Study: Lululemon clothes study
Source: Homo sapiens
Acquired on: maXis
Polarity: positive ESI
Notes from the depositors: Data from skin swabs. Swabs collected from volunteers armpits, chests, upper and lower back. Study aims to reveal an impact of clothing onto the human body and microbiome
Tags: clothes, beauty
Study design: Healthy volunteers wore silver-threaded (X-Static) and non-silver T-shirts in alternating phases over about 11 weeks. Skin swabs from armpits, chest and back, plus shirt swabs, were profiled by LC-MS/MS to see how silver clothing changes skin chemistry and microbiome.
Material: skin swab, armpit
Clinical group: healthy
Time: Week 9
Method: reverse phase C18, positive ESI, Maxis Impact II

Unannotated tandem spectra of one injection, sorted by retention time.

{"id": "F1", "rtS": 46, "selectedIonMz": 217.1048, "ms2": [[84.0815,0.11],[102.0544,0.10],[120.0849,0.06],[132.1004,0.12],[171.0768,0.08],[173.1316,0.08],[176.0933,0.12],[181.0992,0.09],[186.1020,0.11],[200.0969,0.09],[201.0417,0.10],[217.1035,1.00]]}

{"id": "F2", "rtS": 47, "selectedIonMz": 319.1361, "ms2": [[90.0548,0.15],[129.0904,0.19],[173.1197,0.17],[201.1258,0.21],[212.0482,0.19],[214.0627,0.19],[229.0387,0.17],[230.0585,0.12],[248.0180,0.15],[248.0745,0.22],[258.0532,0.10],[258.1748,0.23],[261.0820,0.13],[266.0155,0.16],[273.9471,0.22],[274.0822,0.12],[276.0681,0.40],[277.0475,0.12],[277.0774,0.24],[285.0466,0.17],[285.0701,0.15],[285.8642,0.12],[291.1036,0.11],[303.0757,0.15],[317.1588,0.17],[319.1366,1.00]]}

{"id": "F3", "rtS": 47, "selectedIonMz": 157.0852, "ms2": [[95.9696,0.17],[102.9678,0.27],[112.0773,0.25],[112.0907,0.35],[120.9857,0.35],[139.0360,0.36],[139.0713,0.21],[139.9651,0.18],[154.1416,0.21],[157.0819,1.00]]}

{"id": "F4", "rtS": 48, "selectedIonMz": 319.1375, "ms2": [[123.1176,0.15],[145.0860,0.15],[151.1008,0.20],[157.0455,0.24],[157.0805,0.16],[159.0710,0.15],[170.0546,0.14],[201.1264,0.14],[202.0652,0.20],[209.9770,0.08],[230.0947,0.15],[232.0746,0.11],[236.1118,0.22],[243.1092,0.11],[258.2484,0.14],[259.0555,0.18],[264.0152,0.17],[273.0249,0.14],[275.1284,0.20],[276.0696,0.65],[278.9868,0.11],[294.0842,0.10],[296.0101,0.14],[299.0260,0.14],[300.1601,0.24],[301.0862,0.22],[302.0812,0.10],[319.1355,1.00]]}

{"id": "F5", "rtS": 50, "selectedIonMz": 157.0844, "ms2": [[87.9432,0.18],[110.0775,0.40],[112.0871,0.18],[113.0379,0.26],[115.0070,0.25],[134.0172,0.30],[138.0961,0.31],[139.0713,0.31],[141.0416,0.25],[141.0582,0.17],[157.0844,1.00]]}

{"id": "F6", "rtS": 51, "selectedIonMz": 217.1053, "ms2": [[85.0357,0.14],[99.0453,0.13],[113.0577,0.32],[137.0941,0.12],[155.1052,0.09],[156.0641,0.09],[183.1085,0.24],[183.1448,0.10],[188.9686,0.13],[199.1322,0.14],[200.1452,0.13],[201.0477,0.08],[201.1805,0.11],[217.1033,1.00]]}

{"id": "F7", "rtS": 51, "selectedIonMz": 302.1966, "ms2": [[102.0877,0.20],[113.0547,0.18],[123.1178,0.25],[141.0607,0.19],[145.0839,0.27],[151.0399,0.17],[157.0676,0.23],[157.0850,0.55],[162.0717,0.21],[166.9966,0.14],[183.1097,0.37],[202.1078,0.21],[203.1115,0.17],[204.0605,0.14],[221.0606,0.26],[237.0158,0.24],[240.1132,0.16],[245.0106,0.16],[255.8893,0.16],[267.1638,0.17],[283.0601,0.16],[284.0930,0.20],[284.2004,0.21],[284.2340,0.14],[285.0269,0.17],[286.1139,0.18],[287.1220,0.15],[302.1972,1.00]]}

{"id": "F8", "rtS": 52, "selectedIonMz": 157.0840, "ms2": [[114.0523,0.13],[157.0850,1.00]]}

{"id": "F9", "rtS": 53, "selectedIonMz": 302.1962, "ms2": [[102.0907,0.37],[103.0973,0.18],[113.0592,0.15],[114.0970,0.14],[123.1188,0.20],[129.0634,0.20],[151.0362,0.13],[152.0351,0.20],[152.9548,0.13],[157.0632,0.11],[157.0956,0.20],[158.0856,0.12],[184.1648,0.10],[185.0686,0.13],[197.2117,0.20],[205.0630,0.14],[221.0566,0.14],[223.0359,0.12],[244.1290,0.12],[251.0320,0.19],[255.0329,0.12],[267.1636,0.16],[269.0712,0.12],[271.0643,0.12],[283.2577,0.09],[285.0099,0.16],[293.7875,0.17],[302.1960,1.00]]}

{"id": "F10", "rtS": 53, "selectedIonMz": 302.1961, "ms2": [[102.0897,0.11],[113.0570,0.09],[123.1125,0.11],[124.1185,0.11],[125.0587,0.08],[157.0827,0.26],[162.0741,0.08],[185.1281,0.11],[202.1078,0.09],[217.0568,0.07],[217.1125,0.07],[223.0596,0.08],[224.2032,0.02],[231.1080,0.08],[243.0255,0.12],[249.1108,0.10],[256.0291,0.06],[256.1248,0.07],[258.0150,0.07],[259.0236,0.11],[265.1426,0.09],[274.0758,0.09],[276.0112,0.09],[284.0088,0.07],[285.0232,0.07],[302.1962,1.00]]}

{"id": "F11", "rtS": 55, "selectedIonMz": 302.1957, "ms2": [[102.0912,0.55],[123.1169,0.16],[156.0714,0.17],[157.0581,0.21],[157.0894,0.17],[159.0786,0.20],[161.0590,0.16],[162.0766,0.17],[172.0760,0.18],[175.0379,0.18],[177.0938,0.14],[185.0766,0.17],[186.0913,0.16],[221.0595,0.18],[223.0596,0.14],[239.2035,0.16],[249.0700,0.23],[267.0919,0.16],[267.1505,0.12],[273.0628,0.14],[274.9931,0.19],[275.0790,0.16],[284.1867,0.16],[286.2787,0.18],[286.9395,0.12],[289.2041,0.08],[294.0913,0.19],[302.1982,1.00]]}

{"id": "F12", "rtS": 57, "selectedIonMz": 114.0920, "ms2": [[97.0515,0.28],[114.0921,1.00]]}

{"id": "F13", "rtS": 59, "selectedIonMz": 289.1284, "ms2": [[95.1268,0.28],[104.0478,0.19],[105.0557,0.21],[155.1076,0.19],[157.0831,0.22],[159.0737,0.27],[169.0616,0.29],[174.1039,0.28],[201.0448,0.25],[210.1071,0.22],[212.0682,0.26],[213.0356,0.21],[213.0763,0.19],[213.1664,0.28],[214.1561,0.24],[229.1444,0.18],[230.0833,0.27],[231.0838,0.21],[235.2071,0.23],[237.1168,0.26],[246.1245,0.20],[253.1156,0.19],[261.0662,0.18],[270.1634,0.19],[272.1210,0.17],[273.0351,0.31],[273.1733,0.20],[289.1305,1.00]]}

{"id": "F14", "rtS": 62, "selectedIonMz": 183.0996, "ms2": [[109.0652,0.10],[111.0436,0.23],[123.0490,0.23],[123.0755,0.26],[125.0630,0.10],[131.9730,0.28],[137.1474,0.25],[141.9629,0.23],[144.1065,0.22],[148.9736,0.24],[156.1408,0.15],[159.9285,0.16],[159.9706,0.45],[164.1288,0.22],[165.0614,0.19],[165.0987,0.19],[166.0834,0.21],[166.9833,0.12],[167.1171,0.36],[177.9851,0.18],[183.1004,1.00]]}

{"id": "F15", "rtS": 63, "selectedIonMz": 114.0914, "ms2": [[113.0230,0.20],[114.0742,0.34],[114.0931,1.00]]}

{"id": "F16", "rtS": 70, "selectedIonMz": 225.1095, "ms2": [[95.0783,0.15],[107.0842,0.18],[137.0591,0.20],[139.1208,0.18],[159.9691,0.20],[167.0892,0.11],[184.9684,0.13],[191.1511,0.07],[203.0745,0.18],[205.8823,0.05],[206.1882,0.15],[209.1527,0.19],[216.1601,0.07],[225.1088,1.00]]}

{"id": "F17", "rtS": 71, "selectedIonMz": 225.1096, "ms2": [[99.0452,0.17],[115.0754,0.13],[123.0802,0.11],[125.0989,0.14],[127.1138,0.16],[133.1013,0.18],[135.0752,0.11],[135.1169,0.10],[146.0954,0.16],[148.0807,0.18],[151.1108,0.19],[152.8243,0.10],[159.9742,0.13],[166.0610,0.17],[167.0634,0.09],[167.1046,0.10],[177.9642,0.10],[184.9736,0.13],[185.1634,0.12],[190.9969,0.10],[191.1043,0.13],[206.0852,0.12],[207.1157,0.10],[208.1430,0.13],[209.1349,0.13],[209.1541,0.14],[210.0118,0.20],[225.1101,1.00]]}

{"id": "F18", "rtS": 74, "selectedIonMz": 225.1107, "ms2": [[91.0536,0.31],[97.1006,0.21],[109.0862,0.23],[121.0691,0.32],[123.0647,0.28],[123.0801,0.27],[139.0737,0.22],[165.0563,0.24],[173.0098,0.21],[179.1696,0.14],[181.0244,0.12],[181.0753,0.28],[208.0998,0.17],[209.1526,0.26],[211.1417,0.08],[213.1140,0.24],[223.0507,0.24],[225.1077,1.00]]}

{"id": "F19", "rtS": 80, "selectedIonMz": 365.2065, "ms2": [[136.0721,0.10],[138.0585,0.12],[146.0567,0.11],[157.0804,0.13],[159.0961,0.16],[183.1027,0.28],[188.0710,0.57],[189.0805,0.15],[193.0720,0.13],[201.0530,0.11],[205.0143,0.11],[205.0969,1.00],[206.0964,0.29],[207.1068,0.12],[225.9658,0.03],[238.0681,0.14],[250.1521,0.09],[251.1073,0.19],[251.1326,0.17],[255.1184,0.23],[306.7966,0.03],[347.3081,0.12],[349.1030,0.06]]}

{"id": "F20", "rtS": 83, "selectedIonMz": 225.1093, "ms2": [[97.0653,0.22],[114.0701,0.27],[114.0915,1.00],[137.0683,0.22],[159.9740,0.20],[162.0259,0.22],[162.0588,0.23],[166.0558,0.22],[170.0443,0.17],[183.0529,0.16],[189.0915,0.14],[198.1467,0.14],[207.1012,0.16],[207.1385,0.23],[209.0258,0.20],[211.0230,0.14],[217.0773,0.17],[225.1072,0.36]]}

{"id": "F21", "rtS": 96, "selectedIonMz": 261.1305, "ms2": [[102.0867,0.10],[121.0275,0.10],[123.1133,0.09],[130.0676,0.10],[132.0998,0.25],[152.1063,0.13],[157.0806,0.11],[159.0920,0.21],[165.0770,0.09],[165.1538,0.09],[170.1041,0.13],[182.1246,0.09],[217.0950,0.09],[219.0566,0.11],[225.0390,0.11],[226.0918,0.10],[227.1651,0.09],[233.0740,0.10],[243.0349,0.13],[243.0846,0.09],[243.1463,0.09],[244.0605,0.10],[244.1267,0.10],[245.0854,0.19],[245.2504,0.11],[246.1026,0.17],[251.0919,0.12],[261.1312,1.00]]}

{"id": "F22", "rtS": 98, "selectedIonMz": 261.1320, "ms2": [[98.9838,0.07],[132.1025,0.03],[149.0979,0.06],[159.0892,0.05],[159.1264,0.04],[165.0540,0.05],[170.0600,0.06],[179.0364,0.07],[193.1220,0.04],[203.0801,0.10],[207.1402,0.05],[219.1362,0.04],[221.1010,0.06],[227.1621,0.04],[238.0745,0.05],[243.0287,0.07],[243.0504,0.07],[244.1259,0.07],[245.0883,0.05],[245.1600,0.07],[246.1338,0.04],[261.1313,1.00]]}

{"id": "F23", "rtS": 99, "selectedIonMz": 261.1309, "ms2": [[86.0959,0.06],[98.0627,0.06],[111.0859,0.06],[118.0533,0.07],[125.1012,0.05],[133.0853,0.03],[143.0902,0.05],[143.1117,0.04],[150.0600,0.02],[151.1451,0.04],[157.0158,0.03],[159.0953,0.13],[160.1027,0.06],[167.0712,0.04],[171.8228,0.06],[179.9917,0.05],[193.1249,0.05],[197.0384,0.06],[225.1019,0.04],[238.0347,0.03],[242.0085,0.03],[242.1511,0.04],[243.0786,0.06],[244.1478,0.05],[245.0479,0.04],[245.0916,0.10],[261.1328,1.00]]}

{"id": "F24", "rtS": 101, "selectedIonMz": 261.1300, "ms2": [[101.0611,0.10],[109.0655,0.08],[132.0947,0.10],[143.1069,0.09],[159.0924,0.14],[189.1247,0.10],[191.1072,0.06],[197.0525,0.09],[198.1106,0.05],[202.1816,0.07],[237.0434,0.04],[243.9643,0.04],[244.1167,0.07],[245.0979,0.07],[251.1300,0.10],[261.1315,1.00]]}

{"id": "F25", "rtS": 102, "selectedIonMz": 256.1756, "ms2": [[89.0411,0.28],[95.0123,0.23],[98.9560,0.13],[111.1110,0.25],[133.0875,0.29],[164.0832,0.25],[167.1149,0.18],[177.0859,0.22],[177.1124,0.22],[183.1015,0.14],[237.2211,0.28],[238.2251,0.21],[239.1469,1.00],[241.1387,0.22],[246.0933,0.27]]}

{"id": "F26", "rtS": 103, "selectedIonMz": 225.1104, "ms2": [[85.9268,0.09],[93.0906,0.13],[103.9645,0.09],[123.1177,0.22],[134.0956,0.20],[139.1137,0.17],[151.0741,0.14],[159.0913,0.22],[159.9776,0.26],[163.0746,0.17],[166.9527,0.14],[167.0170,0.11],[167.1071,0.22],[180.1039,0.14],[189.0999,0.26],[191.1070,0.14],[200.9403,0.19],[225.1088,1.00]]}

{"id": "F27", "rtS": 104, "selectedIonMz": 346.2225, "ms2": [[102.0926,0.54],[123.1165,0.21],[136.0769,0.18],[144.1092,0.17],[151.1157,0.18],[163.0822,0.15],[164.0883,0.22],[167.0351,0.23],[183.1123,0.17],[189.0697,0.18],[190.0705,0.19],[201.0899,0.18],[208.0999,0.16],[211.1678,0.23],[233.0809,0.30],[233.1227,0.15],[245.0945,0.19],[250.9247,0.16],[251.1234,0.16],[259.1904,0.17],[261.9969,0.21],[265.1038,0.24],[267.0497,0.19],[283.0063,0.16],[304.1830,0.15],[308.1414,0.19],[311.1165,0.18],[346.2219,1.00]]}

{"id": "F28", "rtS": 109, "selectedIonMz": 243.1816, "ms2": [[86.0949,0.29],[101.0631,0.57],[102.0947,0.97],[123.1164,0.62],[128.1091,0.63],[133.1013,0.42],[140.0478,0.34],[147.1178,0.38],[155.0713,0.68],[156.0686,0.34],[172.1074,0.51],[181.0485,0.37],[182.0506,0.43],[183.0988,0.38],[184.1675,0.32],[185.0821,0.31],[190.0678,0.51],[193.1303,0.52],[207.0734,0.49],[209.0836,0.51],[225.0749,0.48],[225.1585,0.32],[225.1824,0.35],[226.0858,0.45],[227.1351,0.25],[227.1681,0.49],[241.0737,0.29],[243.1824,1.00]]}

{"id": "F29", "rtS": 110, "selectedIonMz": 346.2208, "ms2": [[102.0900,1.00],[102.1229,0.28],[148.0565,0.56],[167.1046,0.26],[175.1250,0.41],[177.0329,0.54],[183.1069,0.31],[198.9326,0.63],[200.0999,0.39],[223.0597,0.26],[243.0784,0.39],[262.1517,0.31],[277.0876,0.50],[282.0657,0.37],[299.1021,0.37],[299.1986,0.56],[304.2420,0.28],[311.0743,0.46],[311.1130,0.56],[313.1995,0.31],[317.7730,0.43],[328.1046,0.31],[331.1635,0.37],[344.1870,0.28]]}

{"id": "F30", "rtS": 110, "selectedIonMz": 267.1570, "ms2": [[97.0555,0.13],[119.0898,0.15],[150.0575,0.21],[154.0899,0.15],[163.0720,0.19],[169.1212,0.15],[170.0834,0.17],[219.9034,0.19],[222.1416,0.14],[231.1414,0.14],[249.0166,0.17],[249.0386,0.13],[250.9278,0.12],[251.1834,0.11],[255.0615,0.33],[267.1588,1.00]]}
